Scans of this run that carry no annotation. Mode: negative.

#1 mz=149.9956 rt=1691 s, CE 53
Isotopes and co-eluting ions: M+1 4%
149.9963 10000
106.0063 6035
74.0596 2812
67.9759 2566
63.9797 2466

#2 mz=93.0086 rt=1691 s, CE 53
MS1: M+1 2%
93.0105 10000
65.0146 4954

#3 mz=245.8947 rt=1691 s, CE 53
61.9883 10000

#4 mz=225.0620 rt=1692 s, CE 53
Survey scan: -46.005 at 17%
61.9884 10000
104.9293 7573
91.9919 4097
130.0095 3687

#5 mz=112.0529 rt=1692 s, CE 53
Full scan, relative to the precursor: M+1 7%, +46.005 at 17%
112.0534 10000
91.9924 2593
106.7786 1927
52.4838 1836
77.0256 1615
51.1944 1484
53.8474 1326

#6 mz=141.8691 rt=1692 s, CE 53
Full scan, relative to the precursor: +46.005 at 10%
87.8576 10000
136.6500 9838
134.0775 9681
74.7367 9592
58.6567 9493
87.6999 9389
56.0466 9237
77.0296 8375

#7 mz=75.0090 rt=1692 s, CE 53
75.0089 10000
67.4735 1432
55.2185 1366
72.9938 1323
61.0536 1322

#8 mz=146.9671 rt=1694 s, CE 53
61.9884 10000

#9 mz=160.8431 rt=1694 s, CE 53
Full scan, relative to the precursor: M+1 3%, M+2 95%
160.8435 10000
95.6814 210
126.1311 201
69.4389 200
106.5832 184
50.0567 150

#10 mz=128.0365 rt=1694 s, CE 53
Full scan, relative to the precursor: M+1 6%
128.0368 10000
91.9912 1110
70.6043 876
58.1117 832
56.5836 820

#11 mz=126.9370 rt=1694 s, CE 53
82.9466 10000
91.9935 1516
91.9887 1490
66.0546 951
62.0078 794

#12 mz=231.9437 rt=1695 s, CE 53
61.9884 10000
99.9269 1156
146.9672 285
212.1655 239
192.8870 208
80.0518 200

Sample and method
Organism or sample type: Mus musculus
Mass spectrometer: Thermo Q Exactive Orbitrap
Study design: Tests whether hypothalamic signalling changes the gut environment. Male mice received intracerebroventricular leptin or saline, and duodenal content was profiled by metabolomics four hours later.
Preparation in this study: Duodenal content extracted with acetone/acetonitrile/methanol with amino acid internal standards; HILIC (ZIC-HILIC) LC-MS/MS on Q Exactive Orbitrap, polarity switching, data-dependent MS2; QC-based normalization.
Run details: material: duodenum intestinal content; chromatography: HILIC; Merck SeQuant ZIC-HILIC (150 x 2.1 mm, 5 µm)
Data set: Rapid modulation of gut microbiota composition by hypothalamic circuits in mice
